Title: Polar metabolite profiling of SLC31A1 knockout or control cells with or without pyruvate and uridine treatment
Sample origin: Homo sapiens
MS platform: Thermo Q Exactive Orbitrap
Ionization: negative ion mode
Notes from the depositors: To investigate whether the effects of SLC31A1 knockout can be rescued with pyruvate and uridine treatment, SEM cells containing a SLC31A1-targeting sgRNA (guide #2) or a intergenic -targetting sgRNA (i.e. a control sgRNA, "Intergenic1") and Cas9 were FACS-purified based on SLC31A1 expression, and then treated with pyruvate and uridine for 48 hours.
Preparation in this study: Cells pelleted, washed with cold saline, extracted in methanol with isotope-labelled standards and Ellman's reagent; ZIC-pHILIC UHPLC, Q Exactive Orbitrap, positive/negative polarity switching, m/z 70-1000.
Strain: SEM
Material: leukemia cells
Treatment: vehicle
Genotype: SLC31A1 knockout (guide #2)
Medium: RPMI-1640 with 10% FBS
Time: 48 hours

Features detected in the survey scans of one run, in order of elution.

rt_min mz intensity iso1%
18.14 674.272 1.1e5 -
18.14 885.699 1.0e5 -
18.14 79.865 9.5e4 -
18.14 228.837 8.6e4 -
18.14 747.747 8.3e4 -
18.14 232.925 8.1e4 -
18.16 138.941 5.5e5 -
18.16 852.716 2.3e5 -
18.16 266.929 1.4e5 -
18.16 188.949 1.3e5 -
18.16 958.681 8.1e4 -
18.16 376.372 8.1e4 -
18.18 355.873 1.2e6 9
18.18 726.752 3.9e5 -
18.18 673.770 3.7e5 15
18.18 567.802 3.7e5 20
18.18 746.747 3.5e5 -
18.18 693.767 3.3e5 23
18.18 162.968 3.3e5 -
18.18 779.735 2.7e5 -
18.18 668.765 2.3e5 17
18.18 409.357 1.7e5 -
18.18 356.375 1.4e5 -
18.18 461.837 1.3e5 -
18.18 641.285 1.0e5 66
18.20 375.869 7.8e5 11
18.20 640.783 3.2e5 21
18.20 587.799 1.3e5 42
18.21 408.856 1.0e6 13
18.21 840.707 5.2e5 15
18.21 734.738 5.1e5 -
18.21 620.787 4.2e5 21
18.21 946.671 3.0e5 -
18.21 799.731 2.5e5 -
18.21 681.757 2.4e5 -
18.21 701.753 2.1e5 -
18.21 832.715 1.8e5 -
18.21 754.737 1.4e5 -
18.21 595.786 1.3e5 -
18.21 774.733 1.0e5 -
18.21 146.987 7.9e4 -
18.21 630.774 7.6e4 -
18.23 522.806 1.1e6 7
18.23 628.774 7.7e5 -
18.23 562.801 7.5e5 8
18.23 481.830 8.9e4 -
18.23 787.721 1.4e5 -
18.23 807.718 1.2e5 -
18.26 352.869 2.4e5 -
18.26 648.770 2.1e5 23
18.26 742.725 1.8e5 -
18.26 415.859 1.7e5 -
18.26 962.645 1.6e5 -
18.26 636.760 1.6e5 -
18.26 432.874 1.5e5 -
18.26 762.724 1.4e5 -
18.26 656.756 1.4e5 24
18.26 575.789 1.3e5 23
18.26 112.988 1.0e5 -
18.26 629.775 9.7e4 -
18.26 498.845 9.4e4 -
18.26 815.704 8.9e4 -
18.28 363.860 4.1e5 -
18.28 856.680 2.8e5 -
18.28 750.715 2.6e5 -
18.28 288.896 1.8e5 -
18.28 689.744 1.5e5 40
18.28 583.776 1.1e5 22
18.28 469.824 9.5e4 -
18.28 293.899 8.7e4 -
18.28 500.825 7.2e4 -
18.30 383.857 2.7e5 -
18.30 309.894 1.8e5 -
18.30 697.730 1.0e5 44
18.30 591.763 7.5e4 -
18.31 284.899 5.6e5 -
18.31 644.747 4.0e5 17
18.31 578.774 4.0e5 -
18.31 286.917 3.2e5 -
18.31 418.840 2.4e5 -
18.31 392.881 2.2e5 -
18.31 371.847 1.8e5 -
18.31 302.891 1.7e5 -
18.31 603.772 1.3e5 33
18.31 684.742 1.2e5 -
18.31 978.619 1.1e5 -
18.31 477.812 1.0e5 19
18.31 272.901 9.7e4 -
18.31 364.860 8.3e4 -
18.31 611.763 8.2e4 37
18.31 448.847 7.7e4 -
18.33 538.780 5.7e5 10
18.33 424.829 3.2e5 32
18.33 285.933 2.9e5 -
18.33 472.809 8.9e5 7
18.33 660.721 2.9e5 -
18.33 326.909 2.4e5 -
18.33 766.689 2.3e5 -
18.33 872.654 2.1e5 -
18.33 391.842 1.8e5 17
18.33 342.884 1.5e5 -
18.33 325.925 1.3e5 -
18.33 700.716 1.0e5 -
18.33 664.744 1.0e5 -
18.35 554.756 3.8e5 -
18.35 619.749 9.1e4 59
18.35 556.754 8.4e4 -
18.35 672.730 7.9e4 48
18.36 138.020 1.2e6 -
18.36 269.901 2.7e5 -
18.36 203.929 1.3e5 -
18.36 485.798 1.3e5 28
18.36 652.734 1.1e5 45
18.36 599.750 8.8e4 52
18.36 713.704 8.2e4 -
18.36 680.721 7.5e4 59
18.36 725.713 7.3e4 -
18.38 161.958 4.6e5 -
18.38 220.945 3.3e5 -
18.38 594.748 2.2e5 -
18.38 180.952 1.8e5 -
18.38 782.662 1.5e5 -
18.38 219.961 1.5e5 -
18.38 304.870 1.5e5 -
18.38 490.781 1.3e5 -
18.38 325.868 1.2e5 -
18.38 888.627 1.2e5 -
18.38 301.907 9.2e4 -
18.38 607.737 7.9e4 -
18.38 627.736 7.6e4 -
18.40 379.834 1.1e5 26
18.41 344.824 2.6e5 -
18.41 200.942 1.5e5 -
18.41 156.952 1.4e5 -
18.41 285.875 1.2e5 -
18.41 300.873 1.1e5 -
18.41 532.772 8.5e4 -
18.41 206.929 7.3e4 -
18.41 920.573 7.2e4 -
18.43 222.886 7.6e5 -
18.43 610.724 1.3e5 -
18.43 448.790 9.4e5 8
18.43 488.783 5.1e5 5
18.43 493.785 1.2e5 -
18.43 904.601 9.8e4 -
18.43 400.791 9.5e4 -
18.43 721.691 8.3e4 -
18.43 668.708 7.2e4 -
18.45 342.826 1.2e6 4
18.45 262.878 5.1e5 4
18.45 570.730 2.6e5 6
18.45 676.697 1.8e5 36
18.45 440.803 1.5e5 -
18.45 586.704 1.1e5 -
18.46 160.950 1.4e6 -
18.46 72.970 1.3e6 -
18.46 276.854 1.1e6 3
18.46 382.819 9.9e5 4
18.46 464.764 3.8e5 8
18.46 504.756 2.6e5 4
18.46 97.984 1.4e5 -
18.46 141.974 1.2e5 -
18.46 261.883 1.1e5 -
18.46 320.844 9.7e4 -
18.46 360.798 9.0e4 -
18.46 626.697 7.9e4 -
18.48 238.859 2.2e5 -
18.48 198.906 6.5e5 -
18.48 194.908 5.7e5 -
18.48 398.793 3.4e5 -
18.48 692.671 1.0e5 -
18.48 520.730 9.4e4 -
18.48 196.906 8.7e4 -
18.48 814.609 8.0e4 -
18.48 501.772 7.7e4 -
18.50 466.762 1.2e5 -
18.51 236.861 1.0e6 -
18.51 358.800 2.9e5 -
18.51 119.002 2.3e5 -
18.51 221.891 1.3e5 -
18.51 292.828 1.2e5 -
18.51 74.968 1.2e5 -
18.51 282.903 7.3e4 -
18.51 456.778 7.2e4 42
18.53 154.916 4.4e5 -
18.53 480.738 1.1e5 -
18.53 162.948 9.8e4 -
18.56 118.958 3.1e5 -
18.56 200.904 1.0e5 -
18.61 798.636 1.1e5 -
18.64 80.012 6.3e5 -
18.76 652.734 8.1e4 48
18.84 112.988 9.4e4 -
18.89 367.883 7.6e4 -
18.89 697.731 7.4e4 45
18.92 611.762 7.4e4 -
18.94 400.869 4.3e5 -
18.94 375.869 1.2e5 -
18.94 562.801 1.2e5 8
18.94 440.861 1.8e5 -
